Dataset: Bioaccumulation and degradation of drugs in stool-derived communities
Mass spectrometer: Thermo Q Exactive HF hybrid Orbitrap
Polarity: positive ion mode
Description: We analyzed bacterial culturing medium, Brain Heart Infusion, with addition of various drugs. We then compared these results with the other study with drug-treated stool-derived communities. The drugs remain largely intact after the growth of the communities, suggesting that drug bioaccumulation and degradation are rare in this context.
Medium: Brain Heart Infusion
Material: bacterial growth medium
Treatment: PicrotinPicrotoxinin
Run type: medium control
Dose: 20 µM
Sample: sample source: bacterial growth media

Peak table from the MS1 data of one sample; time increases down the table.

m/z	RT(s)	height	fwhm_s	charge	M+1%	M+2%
279.101	161	2.5e6	2	1	13	-
157.061	161	1.8e6	3	-	-	-
465.282	161	1.7e6	3	1	30	-
277.140	161	1.7e6	5	-	-	-
562.254	161	1.5e6	3	1	34	-
401.203	161	1.4e6	3	-	-	-
262.129	161	1.2e6	5	-	-	-
230.114	161	1.1e6	3	-	-	-
195.113	161	9.7e5	2	-	-	-
488.272	161	7.1e5	5	-	-	-
340.150	161	6.8e5	5	-	-	-
464.214	161	5.7e5	2	-	-	-
275.124	161	5.5e5	3	-	-	-
388.208	161	5.4e5	5	-	-	-
767.358	161	5.2e5	2	-	-	-
549.229	161	5.1e5	2	-	-	-
412.183	161	4.9e5	2	-	-	-
86.044	161	4.9e5	3	-	-	-
498.340	161	4.2e5	2	-	-	-
591.336	161	3.8e5	3	-	-	-
571.309	161	3.8e5	2	-	-	-
293.161	161	3.3e5	2	-	-	-
86.046	161	3.2e5	2	-	-	-
244.129	161	4.3e6	4	-	-	-
306.166	161	4.2e6	2	1	12	-
233.150	161	1.4e6	3	-	-	-
546.277	161	1.3e6	2	-	-	-
133.061	161	1.1e6	3	-	-	-
333.141	161	1.1e6	2	-	-	-
388.135	161	9.5e5	2	-	-	-
589.319	161	8.2e5	2	-	-	-
325.149	161	8.1e5	3	-	-	-
242.114	161	6.4e5	3	-	-	-
273.145	161	4.9e5	4	-	-	-
308.127	161	4.9e5	3	-	-	-
511.288	161	3.6e5	4	-	-	-
423.198	161	2.1e6	3	1	23	-
268.127	161	1.6e6	3	-	-	-
276.138	161	9.9e5	2	-	-	-
527.282	161	9.2e5	3	-	-	-
382.245	161	6.7e5	2	-	-	-
491.283	161	6.7e5	2	-	-	-
635.307	161	5.6e5	2	-	-	-
61.536	161	5.3e5	2	-	-	-
857.426	161	4.6e5	2	-	-	-
524.247	161	4.5e5	2	-	-	-
245.097	161	4.3e5	3	-	-	-
459.185	161	4.3e5	2	-	-	-
61.537	161	4.1e5	2	-	-	-
519.254	161	4.1e5	2	-	-	-
450.272	161	3.6e5	2	-	-	-
437.203	162	4.2e6	3	1	22	-
497.272	162	3.9e6	2	1	24	-
290.171	162	3.5e6	2	1	16	-
528.231	162	2.7e6	2	1	26	-
280.202	162	1.6e6	3	-	-	-
118.061	162	1.6e6	2	-	-	-
374.203	162	1.3e6	2	-	-	-
271.129	162	1.3e6	2	-	-	-
363.151	162	8.7e5	2	-	-	-
67.289	162	8.0e5	2	-	-	-
492.267	162	7.8e5	3	-	-	-
472.240	162	6.9e5	7	-	-	-
415.219	162	6.5e5	4	-	-	-
270.158	162	5.8e5	4	-	-	-
339.165	162	4.7e5	4	-	-	-
210.043	162	4.4e5	3	-	-	-
408.198	162	4.0e5	2	-	-	-
459.245	162	4.0e5	2	-	-	-
367.198	162	3.6e5	2	-	-	-
214.119	162	2.5e6	2	-	-	-
83.061	162	2.3e6	2	-	-	-
375.188	162	2.1e6	2	1	18	-
328.198	162	9.3e5	2	-	-	-
530.295	162	9.0e5	2	-	-	-
121.063	162	8.3e5	2	-	-	-
418.230	162	8.0e5	2	-	-	-
391.219	162	6.4e5	3	-	-	-
199.108	162	6.3e5	3	-	-	-
67.291	162	6.2e5	2	-	-	-
212.103	162	6.1e5	7	-	-	-
206.102	162	6.1e5	2	-	-	-
565.261	162	6.0e5	3	-	-	-
462.256	162	5.4e5	2	-	-	-
276.146	162	4.5e5	2	-	-	-
148.061	162	4.4e5	2	-	-	-
777.374	162	4.4e5	2	-	-	-
425.251	162	4.3e5	3	-	-	-
586.320	162	3.8e5	4	-	-	-
312.153	162	3.4e5	2	-	-	-
343.198	163	2.4e6	12	-	-	-
118.065	163	2.2e6	34	-	-	-
278.117	163	1.9e6	2	-	-	-
362.192	163	1.6e6	4	-	-	-
311.124	163	1.5e6	2	-	-	-
84.045	163	1.5e6	2	-	-	-
646.341	163	1.1e6	2	-	-	-
244.166	163	1.1e6	2	-	-	-
635.284	163	1.1e6	3	-	-	-
419.214	163	1.0e6	2	-	-	-
506.234	163	1.0e6	2	-	-	-
377.203	163	9.6e5	5	-	-	-
665.314	163	9.0e5	2	-	-	-
671.351	163	8.7e5	2	-	-	-
529.298	163	8.7e5	2	-	-	-
606.298	163	8.1e5	2	-	-	-
336.179	163	7.6e5	2	-	-	-
419.243	163	7.5e5	3	-	-	-
460.240	163	6.8e5	3	-	-	-
508.239	163	6.4e5	3	-	-	-
360.188	163	6.4e5	3	-	-	-
330.166	163	6.1e5	3	-	-	-
385.208	163	5.9e5	3	-	-	-
499.288	163	5.7e5	5	-	-	-
458.309	163	5.3e5	11	-	-	-
337.150	163	4.9e5	3	-	-	-
485.272	163	4.8e5	7	-	-	-
448.241	163	4.7e5	2	-	-	-
503.283	163	4.7e5	2	-	-	-
557.293	163	4.4e5	4	-	-	-
251.114	163	4.1e5	2	-	-	-
369.176	163	4.1e5	7	-	-	-
593.313	163	4.0e5	3	-	-	-
443.225	163	3.8e5	2	-	-	-
70.035	163	3.7e5	2	-	-	-
98.060	163	3.5e5	5	-	-	-
304.150	163	4.1e6	3	1	13	-
348.177	163	3.9e6	3	1	16	-
456.318	163	2.6e6	4	1	21	-
184.072	163	2.4e6	2	-	-	-
381.187	163	1.5e6	3	-	-	-
545.236	163	1.1e6	2	-	-	-
368.230	163	1.0e6	2	-	-	-
288.156	163	1.0e6	2	-	-	-
879.457	163	1.0e6	2	-	-	-
373.256	163	9.9e5	2	-	-	-
513.339	163	9.3e5	2	-	-	-
297.108	163	7.3e5	2	-	-	-
421.256	163	7.2e5	3	-	-	-
296.124	163	7.1e5	2	-	-	-
260.124	163	6.2e5	4	-	-	-
892.946	163	5.9e5	3	2	69	-
461.224	163	5.7e5	2	-	-	-
277.159	163	5.4e5	7	-	-	-
143.082	163	5.2e5	2	-	-	-
182.985	163	5.0e5	18	-	-	-
432.245	163	4.8e5	7	-	-	-
393.178	163	3.8e5	3	-	-	-
111.060	163	3.6e5	2	-	-	-
259.141	163	3.6e5	2	-	-	-
504.266	163	3.3e5	3	-	-	-
521.294	163	3.2e5	3	-	-	-
571.309	163	2.3e6	2	1	32	-
244.647	163	2.2e6	2	2	43	-
301.151	163	2.1e6	3	-	-	-
431.214	163	2.0e6	8	-	-	-
95.061	163	1.8e6	3	-	-	-
337.161	163	1.4e6	3	-	-	-
422.213	163	1.4e6	4	-	-	-
359.193	163	1.4e6	3	-	-	-
458.225	163	1.0e6	3	-	-	-
868.405	163	1.0e6	2	-	-	-
835.418	163	7.7e5	2	-	-	-
152.057	163	7.1e5	2	-	-	-
413.203	163	7.1e5	4	-	-	-
272.124	163	6.2e5	2	-	-	-
409.219	163	6.2e5	2	-	-	-
290.135	163	6.1e5	3	-	-	-
609.228	163	6.1e5	2	-	-	-
451.266	163	5.3e5	5	-	-	-
438.235	163	5.0e5	2	-	-	-
382.161	163	4.2e5	4	-	-	-
68.364	163	3.9e5	2	-	-	-
495.257	163	3.2e5	4	-	-	-
430.230	164	3.8e6	3	1	19	-
390.187	164	3.0e6	3	1	21	-
450.256	164	1.8e6	3	-	-	-
662.325	164	1.7e6	3	1	31	-
134.081	164	1.6e6	2	-	-	-
488.288	164	1.5e6	2	1	32	-
471.256	164	7.7e5	4	-	-	-
282.181	164	6.6e5	2	-	-	-
188.092	164	4.9e5	2	-	-	-
274.151	164	4.8e5	6	-	-	-
239.114	164	4.5e5	5	-	-	-
608.296	164	4.1e5	2	-	-	-
284.197	164	8.8e5	3	-	-	-
224.113	164	5.5e5	4	-	-	-
387.151	164	5.5e5	2	-	-	-
269.124	164	5.3e5	3	-	-	-
424.193	164	4.8e5	2	-	-	-
302.146	164	4.1e5	2	-	-	-
357.177	165	3.9e6	2	1	19	-
91.552	165	2.5e6	2	-	-	-
110.072	165	2.1e6	2	-	-	-
528.266	165	2.1e6	3	1	28	-
212.176	165	2.0e6	2	-	-	-
91.554	165	1.6e6	2	-	-	-
251.150	165	1.4e6	2	-	-	-
416.286	165	1.3e6	6	1	25	-
